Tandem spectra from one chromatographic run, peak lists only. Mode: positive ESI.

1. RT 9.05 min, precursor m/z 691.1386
99.122 18
208.037 19
209.033 9
213.137 17
224.057 11
225.038 10
226.043 11
255.957 18
268.980 11
288.010 16
297.079 23
298.078 17
299.057 12
300.064 12
301.068 11
315.092 13
318.195 13
343.067 22
355.067 11
357.041 13
358.067 10
360.038 15
371.108 22
374.092 14
403.450 16
431.074 11
567.370 12
648.323 10
650.085 10
675.596 10
687.547 10
688.483 14
689.318 12
689.500 27
689.553 18
691.135 100

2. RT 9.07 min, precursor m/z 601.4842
115.963 11
123.118 7
164.987 12
165.092 10
180.952 11
180.984 15
194.993 18
197.011 8
213.007 15
214.990 8
223.127 10
229.005 17
263.096 8
267.088 18
283.088 8
283.277 12
361.165 9
363.220 8
388.223 8
407.435 10
417.207 8
462.419 8
462.453 7
473.293 7
476.294 8
488.296 17
512.443 11
528.473 17
528.508 11
544.289 8
545.385 7
561.402 8
580.494 9
599.414 15
599.510 9
601.483 100

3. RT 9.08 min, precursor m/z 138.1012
79.019 15
81.071 24
83.078 26
138.104 100

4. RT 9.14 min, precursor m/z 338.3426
95.083 72
96.088 25
97.102 34
121.100 27
121.145 25
123.119 31
124.091 31
135.113 17
139.146 21
151.114 12
156.135 27
163.149 28
179.182 24
235.129 20
243.211 26
268.265 21
279.164 31
282.291 30
294.141 42
303.284 25
308.147 22
321.312 100
322.269 36

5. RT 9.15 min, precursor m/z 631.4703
98.072 15
101.072 100
102.074 12
105.126 7
120.998 11
123.106 20
224.058 15
251.049 13
251.971 12
267.009 13
277.222 7
291.191 10
319.137 9
362.024 11
460.943 7
490.460 8
492.464 9
505.518 3
528.440 8
531.390 11
534.388 10
557.499 17
558.527 8
569.381 7
569.980 5
611.494 9
613.466 10
615.649 9
627.939 10
628.504 10
628.556 5
629.441 9
629.484 9
629.599 40

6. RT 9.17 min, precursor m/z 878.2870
101.071 29
213.143 27
240.211 32
253.021 15
299.060 19
356.070 23
357.061 78
371.103 24
384.028 22
415.050 24
429.089 19
446.134 36
460.948 14
499.530 32
503.097 24
512.260 18
538.968 21
558.398 22
564.098 19
577.117 27
579.132 14
585.414 18
607.407 19
608.456 21
638.089 24
639.097 19
693.649 14
735.482 21
817.214 18
853.619 18
857.846 15
858.602 18
874.913 23
875.665 29
875.971 18
878.288 100

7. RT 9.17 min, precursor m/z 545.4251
83.083 33
97.103 23
105.000 100
113.132 20
119.016 35
125.129 27
125.148 23
127.147 19
169.187 16
183.171 29
185.215 26
213.119 15
273.191 35
285.224 20
287.210 27
291.168 19
327.301 21
359.222 75
359.254 15
363.214 37
389.966 14
489.431 25
500.422 38
509.479 28
527.429 8
528.463 29
543.405 31
543.479 21

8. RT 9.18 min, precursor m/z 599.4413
109.094 16
123.115 22
164.985 22
178.997 52
196.979 28
197.014 25
215.136 15
216.017 16
228.998 35
241.210 17
265.132 15
267.091 33
289.090 13
291.212 16
319.178 15
331.132 18
359.172 27
401.225 33
416.250 15
427.352 15
464.369 13
469.273 15
470.283 18
471.302 87
500.473 20
525.306 16
525.348 24
527.369 61
528.363 53
530.479 17
531.404 72
532.408 36
560.298 19
583.419 100
584.433 62
597.452 19

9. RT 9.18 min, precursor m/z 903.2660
164.995 23
175.135 31
199.183 19
211.987 29
224.945 20
239.000 18
240.003 15
245.226 14
255.223 19
267.173 25
282.270 16
307.213 61
309.082 20
327.207 20
369.125 15
433.294 94
434.303 15
476.396 14
481.302 17
485.156 17
499.421 18
531.376 14
553.380 16
587.253 16
601.479 100
605.667 17
635.355 14
656.909 13
745.584 40
840.836 22
863.753 21
885.586 16
885.639 18
901.555 14
901.628 18
901.714 16

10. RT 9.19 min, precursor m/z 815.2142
167.052 29
179.000 24
180.002 30
184.079 33
198.089 25
200.988 21
213.995 21
221.100 27
227.027 17
228.993 24
239.092 72
247.014 22
281.054 62
282.053 17
285.012 49
287.017 23
289.177 18
296.912 23
298.979 24
300.069 36
313.114 23
341.014 28
343.208 21
355.071 100
356.067 20
360.030 20
373.077 30
419.262 22
427.291 19
449.293 20
492.063 22
621.405 20
770.583 28
770.675 48
771.678 73
811.527 23

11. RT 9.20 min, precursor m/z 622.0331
101.060 4
124.085 4
174.115 5
209.108 3
214.999 6
224.133 3
227.926 4
229.920 3
241.026 3
243.931 3
260.205 3
268.927 3
269.941 4
272.987 4
291.937 3
295.290 3
326.192 2
328.355 3
331.943 3
349.938 3
351.966 3
353.150 4
391.979 4
393.966 6
408.159 2
456.022 2
458.264 4
540.018 4
558.002 4
559.002 4
577.552 3
605.517 4
618.599 3
619.453 3
619.556 3
622.025 100

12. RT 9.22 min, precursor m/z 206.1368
158.991 12
164.116 14
206.138 100

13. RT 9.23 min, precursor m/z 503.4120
77.009 13
99.116 13
123.120 10
152.151 12
175.144 13
183.213 15
185.030 11
195.145 17
242.223 15
244.217 8
256.975 13
265.210 8
301.266 13
317.214 27
425.417 7
443.424 12
447.394 10
457.435 10
465.447 9
488.500 13
500.424 10
501.338 9
501.374 11
501.424 8
501.463 29
503.411 100

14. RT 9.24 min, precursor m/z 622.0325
126.103 5
139.116 4
147.114 5
204.964 4
207.986 4
215.111 4
228.909 4
233.178 4
239.244 5
243.938 3
247.924 3
250.122 4
289.931 3
315.179 3
329.969 3
331.925 3
345.073 3
353.956 4
369.971 4
393.994 3
394.954 3
397.114 6
413.961 3
455.977 4
457.976 3
475.999 4
478.002 8
479.007 3
540.008 10
583.459 3
587.551 3
603.398 4
619.493 3
619.543 3
619.597 4
622.030 100

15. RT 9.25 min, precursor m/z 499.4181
111.088 81
111.114 59
113.133 59
121.016 100
201.043 46
207.103 55
207.216 37
219.094 56
230.106 64
268.278 48
314.264 14
315.103 90
383.334 45
392.335 71
441.367 32
441.395 50
462.483 63
475.401 73
476.406 37
476.561 37
478.421 74
496.945 25
497.252 51
497.352 65
497.419 41

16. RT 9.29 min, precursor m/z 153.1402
83.057 16
113.063 15
133.936 24
153.137 100

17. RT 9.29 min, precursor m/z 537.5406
149.064 4
167.052 4
173.151 9
223.071 8
249.260 6
262.844 6
273.794 6
281.047 7
281.294 27
282.047 8
282.277 100
283.279 16
283.761 3
284.285 8
290.780 6
299.055 6
299.291 12
310.312 7
319.791 6
344.973 5
355.062 6
363.822 7
372.101 5
471.801 11
473.795 7
475.278 8
503.094 4
503.842 7
507.104 2
519.523 5
534.453 5
537.536 67

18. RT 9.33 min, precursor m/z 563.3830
85.102 6
97.103 3
99.115 4
102.984 15
111.115 13
113.134 4
120.996 100
122.001 5
122.975 4
122.992 14
125.130 8
127.149 3
167.171 9
168.178 3
168.197 4
169.191 6
227.169 3
252.983 5
257.220 3
281.296 5
282.276 6
283.282 3
289.185 41
290.192 4
305.165 3
310.293 3
314.183 3
327.342 7
523.287 3
542.461 6
543.462 3
544.457 3
547.546 3
560.534 4
561.464 3
563.383 11

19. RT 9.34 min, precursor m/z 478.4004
82.988 100
114.090 26
121.101 18
123.111 28
139.145 18
154.996 19
181.196 32
239.247 40
251.173 36
273.251 16
292.192 14
305.316 17
315.309 26
345.268 26
367.325 6
381.327 16
404.382 5
419.342 23
419.424 14
422.400 8
441.338 21
441.360 20
475.393 25

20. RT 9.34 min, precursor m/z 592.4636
97.108 8
120.979 6
120.997 15
122.992 11
167.179 9
239.167 9
252.980 6
289.178 7
301.205 7
309.283 6
309.330 27
310.312 100
311.311 21
313.272 7
313.354 3
327.304 5
327.339 22
328.341 7
338.340 6
349.150 7
356.064 4
405.258 6
407.277 5
433.289 3
533.519 5
545.408 5
575.604 6
586.654 2
589.366 5
590.558 11
592.466 62

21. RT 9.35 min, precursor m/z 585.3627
102.991 3
169.203 2
187.100 2
205.193 3
215.031 3
263.205 4
289.184 1
293.045 3
313.181 33
314.184 3
315.188 3
323.247 2
343.153 2
345.149 22
346.144 1
347.158 3
354.217 4
363.231 2
383.064 2
386.185 2
421.437 2
469.416 2
477.476 2
505.495 2
514.453 2
514.524 3
526.900 2
537.387 2
565.382 2
566.378 1
574.762 3
582.464 5
583.403 4
583.453 2
583.506 3
585.359 100

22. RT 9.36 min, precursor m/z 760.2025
207.031 20
215.154 11
222.074 11
223.060 29
225.045 17
226.244 10
239.026 10
252.963 9
265.030 13
266.036 10
267.001 49
267.997 18
281.050 73
281.083 10
282.050 18
285.015 32
299.061 29
301.065 16
341.016 25
355.069 98
356.075 30
357.089 13
359.026 12
362.018 10
371.102 50
372.098 15
373.097 33
374.101 18
407.183 13
429.093 15
445.117 12
503.105 19
509.298 10
593.549 12
743.164 10
760.203 100

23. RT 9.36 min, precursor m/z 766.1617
164.988 9
176.983 4
179.002 26
194.997 12
196.973 7
197.013 14
198.006 3
210.987 16
213.006 9
214.007 6
214.986 4
223.065 4
225.029 5
229.000 6
229.029 5
247.009 8
266.993 5
281.049 4
281.109 5
284.053 4
298.104 5
343.013 4
355.065 5
417.274 6
431.095 7
435.284 11
523.518 4
523.610 5
601.469 4
607.354 4
690.427 4
762.193 10
763.204 5
764.215 4
764.594 4
766.154 100

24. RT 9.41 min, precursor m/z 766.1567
124.085 9
164.986 18
179.000 42
180.001 11
185.198 7
194.998 60
197.011 13
210.991 16
225.053 10
229.001 18
249.069 12
251.059 7
263.093 12
266.109 10
268.998 11
270.006 14
323.086 12
357.079 11
359.064 7
361.021 9
371.117 10
372.110 7
374.101 9
375.094 7
417.257 8
433.250 9
462.952 7
476.322 7
517.394 27
601.507 8
603.482 8
605.585 7
763.208 22
763.685 8
764.177 7
766.165 100

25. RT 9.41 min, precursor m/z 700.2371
187.022 10
207.035 23
223.063 16
239.094 16
243.053 9
266.998 49
268.000 13
281.053 25
283.047 14
285.007 50
293.899 10
297.081 42
298.090 8
299.057 23
341.022 17
355.068 100
356.069 11
357.084 23
360.023 10
371.102 97
372.066 11
372.104 44
373.105 14
429.086 23
430.081 9
431.089 14
445.117 27
446.119 11
447.116 25
481.322 9
519.125 10
521.132 17
645.358 20
646.379 11
697.547 8
700.245 18

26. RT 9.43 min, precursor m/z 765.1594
97.079 13
126.084 12
180.977 8
207.030 12
210.984 13
225.039 19
226.041 8
229.004 13
239.007 11
239.167 12
255.008 13
267.991 11
269.141 10
300.050 8
301.053 9
325.077 9
355.065 13
357.055 10
359.063 8
371.088 19
372.109 10
373.108 11
374.099 10
389.328 9
427.257 9
431.072 10
433.286 17
448.110 10
601.470 11
680.530 8
728.493 8
761.108 11
761.202 8
763.218 12
763.653 8
765.154 100

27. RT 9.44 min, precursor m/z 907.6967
91.056 8
107.085 7
164.984 10
178.995 10
179.024 7
194.986 9
196.973 10
198.009 11
214.990 10
224.988 11
249.074 11
254.992 9
267.083 22
281.105 16
289.193 9
307.220 7
311.076 8
425.196 8
433.291 62
434.301 19
475.399 12
490.066 8
495.280 8
553.297 9
577.388 11
593.390 9
601.486 100
602.486 12
603.477 17
604.491 8
729.539 7
745.574 32
746.588 17
804.573 11
889.691 8
890.659 8

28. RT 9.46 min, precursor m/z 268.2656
155.115 19
223.110 19
226.251 10
268.266 100

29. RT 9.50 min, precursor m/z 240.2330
98.106 23
169.108 12
240.235 100

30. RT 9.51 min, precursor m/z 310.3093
137.124 27
202.146 18
233.879 4
310.306 100

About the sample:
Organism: Homo sapiens
Acquired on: maXis
Sample: clinical group: healthy, caries free; material: saliva; extract: methanol-water (4:1); method: C18 reverse phase, ESI positive, maXis; dentition stage: Mixed
Project: Children Saliva
